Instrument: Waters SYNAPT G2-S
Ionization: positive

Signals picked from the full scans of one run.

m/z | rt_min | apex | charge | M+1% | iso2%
382.996 | 11.98 | 1.0e3 | - | - | -
533.310 | 11.98 | 5.3e2 | - | - | -
398.970 | 11.98 | 5.3e2 | - | - | -
429.236 | 11.98 | 4.9e2 | - | - | -
703.546 | 11.98 | 4.7e2 | - | - | -
577.434 | 11.99 | 4.9e2 | - | - | -
656.494 | 11.99 | 4.4e2 | - | - | -
759.502 | 11.99 | 4.2e2 | - | - | -
484.934 | 12.01 | 9.0e2 | - | - | -
462.952 | 12.01 | 6.7e2 | - | - | -
468.960 | 12.01 | 4.6e2 | - | - | -
445.263 | 12.03 | 8.3e2 | - | - | -
895.709 | 12.03 | 5.0e2 | - | - | -
345.040 | 12.04 | 1.0e3 | - | - | -
686.554 | 12.04 | 6.3e2 | - | - | -
350.254 | 12.04 | 5.6e2 | - | - | -
797.741 | 12.04 | 4.8e2 | - | - | -
903.727 | 12.04 | 4.8e2 | 1 | 54 | -
899.788 | 12.04 | 4.5e2 | - | - | -
774.608 | 12.06 | 6.0e2 | - | - | -
714.584 | 12.06 | 5.9e2 | - | - | -
551.501 | 12.06 | 5.2e2 | - | - | -
782.573 | 12.06 | 5.0e2 | - | - | -
325.055 | 12.06 | 4.6e2 | - | - | -
710.592 | 12.06 | 4.4e2 | - | - | -
818.618 | 12.06 | 4.3e2 | - | - | -
512.414 | 12.06 | 4.3e2 | - | - | -
746.543 | 12.06 | 4.3e2 | - | - | -
489.291 | 12.08 | 5.9e2 | - | - | -
794.728 | 12.08 | 5.3e2 | - | - | -
792.600 | 12.08 | 4.4e2 | - | - | -
549.485 | 12.08 | 4.2e2 | - | - | -
441.297 | 12.10 | 1.4e3 | - | - | -
820.736 | 12.10 | 7.3e2 | - | - | -
768.706 | 12.10 | 5.2e2 | - | - | -
776.541 | 12.10 | 5.1e2 | - | - | -
820.633 | 12.10 | 4.7e2 | - | - | -
539.357 | 12.10 | 4.3e2 | - | - | -
556.440 | 12.10 | 4.2e2 | - | - | -
440.970 | 12.12 | 8.5e2 | - | - | -
818.633 | 12.12 | 7.5e2 | - | - | -
500.908 | 12.12 | 7.4e2 | - | - | -
869.691 | 12.12 | 6.9e2 | - | - | -
361.014 | 12.12 | 6.8e2 | - | - | -
810.752 | 12.12 | 6.6e2 | - | - | -
780.706 | 12.12 | 6.2e2 | - | - | -
827.701 | 12.12 | 5.6e2 | - | - | -
839.289 | 12.12 | 4.8e2 | 1 | 42 | -
891.672 | 12.12 | 4.5e2 | - | - | -
638.488 | 12.12 | 4.4e2 | - | - | -
752.072 | 12.14 | 1.1e3 | 2 | 56 | -
789.638 | 12.14 | 5.6e2 | - | - | -
727.541 | 12.14 | 4.7e2 | - | - | -
898.770 | 12.16 | 6.4e2 | - | - | -
761.601 | 12.16 | 5.3e2 | - | - | -
734.530 | 12.16 | 4.9e2 | - | - | -
795.728 | 12.16 | 4.3e2 | - | - | -
663.452 | 12.18 | 6.2e2 | - | - | -
790.572 | 12.18 | 5.0e2 | - | - | -
799.678 | 12.18 | 4.8e2 | - | - | -
696.581 | 12.18 | 4.5e2 | - | - | -
570.596 | 12.19 | 2.7e3 | 1 | 48 | 8
775.617 | 12.19 | 5.9e2 | 1 | 65 | -
731.577 | 12.19 | 4.1e2 | - | - | -
778.565 | 12.19 | 4.1e2 | - | - | -
751.570 | 12.21 | 1.5e3 | 1 | 29 | -
793.595 | 12.21 | 9.2e2 | 1 | 32 | -
654.602 | 12.21 | 5.8e2 | - | - | -
429.235 | 12.21 | 5.5e2 | - | - | -
663.459 | 12.23 | 7.6e2 | 1 | 60 | -
738.570 | 12.23 | 6.4e2 | - | - | -
301.075 | 12.23 | 4.9e2 | - | - | -
706.498 | 12.23 | 4.7e2 | 1 | 50 | -
551.370 | 12.23 | 4.4e2 | - | - | -
815.661 | 12.25 | 6.6e2 | - | - | -
788.633 | 12.25 | 6.4e2 | - | - | -
871.658 | 12.25 | 5.7e2 | - | - | -
756.634 | 12.25 | 5.0e2 | - | - | -
517.334 | 12.25 | 4.8e2 | - | - | -
919.708 | 12.26 | 6.7e2 | - | - | -
874.782 | 12.26 | 5.4e2 | - | - | -
512.378 | 12.26 | 5.3e2 | - | - | -
832.237 | 12.26 | 5.2e2 | - | - | -
809.567 | 12.26 | 5.0e2 | 1 | 81 | -
691.490 | 12.28 | 1.4e3 | 1 | 49 | -
493.350 | 12.28 | 6.7e2 | - | - | -
920.719 | 12.28 | 6.4e2 | - | - | -
809.741 | 12.28 | 5.7e2 | - | - | -
670.560 | 12.28 | 5.6e2 | - | - | -
874.790 | 12.28 | 4.8e2 | - | - | -
743.618 | 12.28 | 4.1e2 | - | - | -
797.744 | 12.30 | 5.1e2 | - | - | -
841.667 | 12.31 | 7.3e2 | - | - | -
778.574 | 12.31 | 6.3e2 | 1 | 39 | -
489.287 | 12.33 | 7.3e2 | - | - | -
533.311 | 12.33 | 7.0e2 | - | - | -
675.516 | 12.33 | 6.8e2 | - | - | -
742.618 | 12.33 | 5.2e2 | - | - | -
523.411 | 12.35 | 7.8e2 | - | - | -
921.717 | 12.35 | 5.0e2 | - | - | -
539.381 | 12.37 | 8.5e2 | 1 | 44 | -
898.784 | 12.37 | 6.0e2 | 1 | 66 | -
834.758 | 12.37 | 4.8e2 | - | - | -
692.497 | 12.37 | 4.7e2 | - | - | -
777.542 | 12.37 | 4.6e2 | - | - | -
843.683 | 12.39 | 1.5e3 | - | - | -
804.651 | 12.39 | 8.1e2 | - | - | -
816.655 | 12.39 | 7.5e2 | - | - | -
801.689 | 12.39 | 7.2e2 | - | - | -
495.351 | 12.39 | 6.7e2 | - | - | -
818.665 | 12.39 | 6.0e2 | - | - | -
827.657 | 12.39 | 5.2e2 | - | - | -
900.807 | 12.39 | 4.8e2 | - | - | -
813.692 | 12.39 | 4.2e2 | - | - | -
682.509 | 12.41 | 7.5e2 | 1 | 48 | -
645.459 | 12.41 | 6.3e2 | 1 | 32 | -
667.454 | 12.41 | 5.2e2 | - | - | -
594.368 | 12.41 | 5.0e2 | - | - | -
566.388 | 12.41 | 4.8e2 | - | - | -
536.164 | 12.43 | 3.4e3 | 1 | 40 | 37
217.105 | 12.43 | 4.8e2 | - | - | -
833.242 | 12.43 | 4.4e2 | 1 | 77 | -
876.716 | 12.43 | 4.2e2 | - | - | -
894.704 | 12.45 | 4.3e2 | - | - | -
820.624 | 12.45 | 4.1e2 | - | - | -
654.600 | 12.46 | 5.3e2 | - | - | -
830.676 | 12.46 | 4.7e2 | - | - | -
849.768 | 12.46 | 4.2e2 | - | - | -
312.361 | 12.46 | 4.2e2 | - | - | -
638.482 | 12.48 | 6.1e2 | - | - | -
747.562 | 12.48 | 5.3e2 | - | - | -
781.097 | 12.48 | 4.4e2 | - | - | -
621.454 | 12.48 | 4.2e2 | - | - | -
644.457 | 12.50 | 1.5e3 | - | - | -
557.408 | 12.50 | 5.5e2 | - | - | -
770.560 | 12.50 | 5.2e2 | - | - | -
606.467 | 12.50 | 4.6e2 | - | - | -
402.357 | 12.51 | 6.1e2 | - | - | -
804.654 | 12.51 | 5.0e2 | - | - | -
876.706 | 12.51 | 4.7e2 | - | - | -
476.406 | 12.53 | 6.2e2 | - | - | -
780.705 | 12.53 | 4.3e2 | - | - | -
845.670 | 12.53 | 4.3e2 | - | - | -
774.542 | 12.55 | 1.0e3 | - | - | -
705.510 | 12.55 | 7.1e2 | - | - | -
326.378 | 12.55 | 6.0e2 | - | - | -
601.435 | 12.55 | 5.4e2 | - | - | -
727.531 | 12.57 | 5.3e2 | - | - | -
745.593 | 12.57 | 5.2e2 | - | - | -
903.735 | 12.57 | 5.0e2 | - | - | -
787.585 | 12.57 | 4.2e2 | - | - | -
816.592 | 12.60 | 1.1e3 | - | - | -
919.711 | 12.60 | 7.4e2 | - | - | -
776.536 | 12.60 | 6.4e2 | - | - | -
827.631 | 12.60 | 4.9e2 | - | - | -
510.326 | 12.60 | 4.6e2 | - | - | -
689.480 | 12.62 | 1.1e3 | 1 | 52 | -
783.606 | 12.62 | 5.3e2 | - | - | -
858.702 | 12.62 | 4.7e2 | - | - | -
775.545 | 12.63 | 5.8e2 | - | - | -
848.766 | 12.66 | 1.2e3 | - | - | -
815.648 | 12.66 | 9.9e2 | - | - | -
829.667 | 12.66 | 9.8e2 | 1 | 52 | -
780.593 | 12.66 | 8.4e2 | 2 | 86 | -
489.208 | 12.66 | 8.3e2 | - | - | -
898.775 | 12.66 | 8.1e2 | - | - | -
803.657 | 12.66 | 8.0e2 | 1 | 44 | -
768.704 | 12.66 | 6.6e2 | - | - | -
621.360 | 12.66 | 6.3e2 | 1 | 53 | -
485.302 | 12.66 | 5.8e2 | - | - | -
834.752 | 12.66 | 5.7e2 | - | - | -
747.551 | 12.66 | 5.5e2 | - | - | -
814.596 | 12.66 | 5.2e2 | - | - | -
771.564 | 12.66 | 4.9e2 | - | - | -
813.694 | 12.66 | 4.9e2 | - | - | -
787.675 | 12.66 | 4.4e2 | - | - | -
694.547 | 12.66 | 4.2e2 | - | - | -
817.660 | 12.68 | 9.9e2 | - | - | -
841.673 | 12.68 | 6.1e2 | 1 | 81 | -
761.563 | 12.68 | 5.7e2 | - | - | -
820.739 | 12.68 | 5.5e2 | - | - | -
199.181 | 12.68 | 4.4e2 | - | - | -
759.554 | 12.68 | 4.3e2 | - | - | -
815.636 | 12.71 | 5.6e2 | - | - | -
790.643 | 12.71 | 5.2e2 | - | - | -
895.707 | 12.71 | 4.9e2 | - | - | -
354.285 | 12.71 | 4.5e2 | - | - | -
787.615 | 12.71 | 4.4e2 | - | - | -
830.673 | 12.71 | 4.3e2 | - | - | -
512.377 | 12.71 | 4.3e2 | - | - | -
817.595 | 12.73 | 7.1e2 | - | - | -
761.575 | 12.73 | 6.6e2 | 1 | 46 | -
790.593 | 12.73 | 5.0e2 | - | - | -
357.212 | 12.75 | 9.1e2 | - | - | -
770.555 | 12.75 | 4.6e2 | - | - | -
577.444 | 12.75 | 4.6e2 | - | - | -
808.743 | 12.75 | 4.6e2 | - | - | -
1014.767 | 12.75 | 4.5e2 | - | - | -
1084.807 | 12.77 | 5.7e2 | - | - | -
849.776 | 12.77 | 5.2e2 | - | - | -
